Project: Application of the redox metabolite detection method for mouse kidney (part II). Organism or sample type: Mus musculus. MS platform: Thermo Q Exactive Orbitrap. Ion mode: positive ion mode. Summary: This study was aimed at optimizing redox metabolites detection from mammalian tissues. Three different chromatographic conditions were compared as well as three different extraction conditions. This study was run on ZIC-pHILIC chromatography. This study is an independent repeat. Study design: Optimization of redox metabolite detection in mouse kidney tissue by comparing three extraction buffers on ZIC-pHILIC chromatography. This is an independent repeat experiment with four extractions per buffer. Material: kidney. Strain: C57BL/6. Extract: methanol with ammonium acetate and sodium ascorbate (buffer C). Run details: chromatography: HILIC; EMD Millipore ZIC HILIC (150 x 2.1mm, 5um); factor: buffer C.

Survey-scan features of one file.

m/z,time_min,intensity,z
431.119,9.74,2.5e6,1
148.067,9.74,1.5e6,-
453.101,9.74,1.2e6,-
118.061,9.77,5.3e7,1
216.063,9.77,3.3e7,1
198.053,9.77,1.7e6,-
425.044,9.77,1.2e6,-
399.144,9.82,1.8e7,1
399.130,9.82,6.2e6,1
301.127,9.82,4.0e6,1
421.111,9.82,9.7e5,1
184.073,9.84,3.9e8,1
560.079,9.84,6.5e6,1
173.021,9.84,4.5e6,-
125.000,9.84,9.4e5,-
139.123,9.84,9.3e5,-
367.139,9.87,1.3e7,1
206.055,9.87,2.8e6,1
185.071,9.87,1.4e6,-
116.034,9.87,9.3e5,-
298.096,9.87,8.1e5,1
262.050,9.89,1.3e7,1
134.045,9.89,9.3e6,1
88.039,9.89,8.3e5,-
184.083,9.92,2.2e6,-
162.076,9.92,1.9e6,1
184.062,9.92,1.4e6,-
378.069,9.92,1.2e6,-
176.103,9.94,4.9e6,1
98.984,9.94,1.1e6,-
173.021,9.97,8.8e6,1
159.076,9.97,2.1e6,1
333.140,9.97,1.6e6,1
306.058,9.97,1.4e6,1
259.140,9.97,8.0e5,-
195.003,9.99,1.6e6,-
428.037,10.01,6.1e6,1
218.150,10.01,1.0e6,-
74.096,10.05,6.3e6,-
335.064,10.05,2.5e6,1
250.092,10.05,1.2e6,1
275.052,10.05,1.1e6,1
325.043,10.12,4.4e6,1
608.089,10.12,4.0e6,1
300.084,10.12,2.0e6,1
245.113,10.12,1.3e6,1
276.119,10.16,3.5e7,1
205.082,10.16,2.1e7,1
204.087,10.16,1.4e6,-
270.100,10.16,1.3e6,-
144.982,10.16,9.2e5,-
630.071,10.16,8.9e5,1
489.115,10.19,1.1e7,1
298.052,10.19,6.3e6,1
272.160,10.19,1.3e6,1
210.061,10.19,1.1e6,1
233.027,10.19,9.2e5,-
245.061,10.19,8.2e5,-
166.071,10.23,1.3e7,1
353.112,10.23,2.1e6,1
319.125,10.23,1.5e6,1
176.067,10.23,1.3e6,1
273.119,10.23,1.3e6,1
341.107,10.27,1.2e6,1
244.093,10.30,1.3e6,1
255.064,10.30,1.1e6,1
191.066,10.30,8.7e5,-
256.094,10.30,8.2e5,1
270.064,10.34,6.6e6,1
261.144,10.34,2.2e6,1
262.103,10.34,8.8e5,1
300.192,10.34,8.1e5,1
349.054,10.37,8.4e6,1
241.031,10.37,7.4e6,1
371.036,10.37,1.7e6,1
137.046,10.37,1.5e6,1
263.013,10.37,1.1e6,1
233.149,10.37,9.6e5,1
285.156,10.37,9.5e5,1
235.092,10.41,1.3e6,1
283.140,10.41,9.9e5,1
142.026,10.45,4.0e6,-
277.139,10.45,1.1e6,1
289.150,10.45,8.5e5,1
490.074,10.48,8.8e5,1
142.026,10.56,1.3e7,1
262.140,10.56,6.0e6,1
283.045,10.56,3.8e6,1
305.027,10.56,1.4e6,-
424.065,10.56,8.8e5,-
284.080,10.56,8.7e5,1
164.008,10.59,1.7e6,-
273.119,10.59,1.2e6,1
324.059,10.63,9.5e5,-
338.076,10.66,3.2e6,1
335.135,10.66,9.8e5,1
118.086,10.74,1.7e6,-
137.046,10.74,8.9e5,-
268.102,10.77,1.1e6,1
276.155,10.77,1.0e6,1
437.134,10.81,1.2e7,1
290.134,10.81,6.9e6,1
268.048,10.81,9.8e5,1
219.134,10.85,3.6e6,1
247.140,10.85,1.5e6,1
198.097,10.85,1.4e6,1
383.116,10.85,1.1e6,-
319.197,10.85,9.5e5,1
104.107,10.88,8.7e6,-
447.068,10.88,2.3e6,1
305.145,10.88,1.9e6,1
257.089,10.88,1.2e6,1
231.011,10.92,7.7e6,1
389.132,10.92,3.5e6,1
203.053,10.92,2.5e6,-
226.056,10.92,2.1e6,1
557.122,10.95,2.0e6,1
365.083,10.95,2.0e6,-
285.121,10.95,1.8e6,1
246.985,10.95,1.2e6,1
275.160,10.95,1.1e6,1
289.187,10.95,1.1e6,1
291.155,10.99,1.9e6,1
405.009,10.99,1.9e6,1
584.089,10.99,1.1e6,1
319.161,11.02,2.2e6,1
253.118,11.06,1.3e6,1
276.119,11.06,1.1e6,1
252.993,11.06,8.1e5,-
484.117,11.10,2.9e6,1
358.113,11.13,1.7e7,1
258.110,11.13,5.3e6,-
118.086,11.13,2.9e6,-
162.112,11.13,2.0e6,-
137.046,11.13,1.0e6,-
162.076,11.13,9.8e5,-
132.077,11.13,8.6e5,-
364.065,11.17,1.4e7,1
380.095,11.17,4.6e6,1
386.047,11.17,2.1e6,1
396.069,11.17,1.2e6,1
405.161,11.17,9.6e5,1
104.103,11.17,8.4e5,-
291.130,11.20,2.9e6,1
744.082,11.24,3.5e6,1
104.103,11.24,1.0e6,-
277.150,11.24,9.6e5,1
372.545,11.24,9.4e5,2
104.107,11.28,1.6e8,1
123.055,11.28,2.2e6,-
277.103,11.31,3.4e7,1
427.095,11.31,1.7e7,1
105.110,11.31,9.0e6,1
205.118,11.31,2.1e6,1
205.155,11.31,1.1e6,-
449.077,11.35,2.5e6,1
299.085,11.35,8.8e5,1
104.107,11.39,1.5e8,-
370.074,11.39,8.0e5,-
243.074,11.42,1.2e7,1
485.141,11.42,8.5e5,1
265.056,11.46,2.4e6,-
118.086,11.46,2.1e6,-
162.112,11.46,1.8e6,-
311.102,11.53,4.6e6,1
292.114,11.53,8.9e5,1
175.144,11.75,9.8e5,1
613.160,11.86,1.6e6,1
203.150,12.04,2.7e6,1
298.187,12.51,1.1e6,1
258.110,12.55,9.2e5,-
799.048,12.66,8.0e5,-
732.461,12.69,8.7e5,-
732.378,12.69,8.1e5,-
798.866,12.69,7.8e5,-
189.160,12.77,8.7e6,1
405.009,12.77,2.8e6,1
598.068,12.77,2.4e6,1
603.024,12.77,1.5e6,1
116.071,12.88,1.2e6,1
133.097,12.88,1.1e6,1
191.139,12.99,1.1e6,1
258.110,13.13,1.1e6,-
347.229,13.13,8.4e5,1
161.128,13.42,2.0e6,1
258.110,13.79,9.4e5,-
128.953,13.86,9.0e5,-
147.113,13.93,3.2e6,-
147.113,14.13,8.6e6,1
130.086,14.13,2.7e6,1
246.181,14.28,3.7e6,1
175.119,14.58,2.3e7,-
175.119,14.75,3.5e7,1
74.097,14.78,2.7e6,-
185.127,14.80,3.9e6,-
258.110,16.10,7.9e5,-
340.882,19.67,3.2e6,-
380.874,19.67,2.1e6,-
446.846,19.67,2.0e6,1
552.811,19.67,1.1e6,1
486.839,19.67,1.0e6,-
424.864,19.67,9.5e5,1
128.953,19.77,2.9e7,1
234.917,19.77,8.0e6,1
274.910,19.77,5.5e6,1
168.946,19.77,5.0e6,1
318.900,19.77,1.7e6,1
296.918,19.77,1.1e6,1
402.882,19.77,8.5e5,1
250.891,20.09,1.5e6,1
290.884,20.09,1.1e6,-
144.927,20.12,3.9e6,1
184.920,20.12,9.6e5,-
266.865,20.17,1.1e6,-
176.875,20.19,1.9e6,-
200.894,20.19,8.3e5,-
160.901,20.24,3.9e6,1
282.839,20.24,1.1e6,-
298.813,20.34,1.2e6,-
176.875,20.44,6.6e6,-
94.930,20.59,2.0e6,-
176.875,20.64,7.3e6,-
178.873,20.67,1.7e6,-
314.787,20.67,1.2e6,1
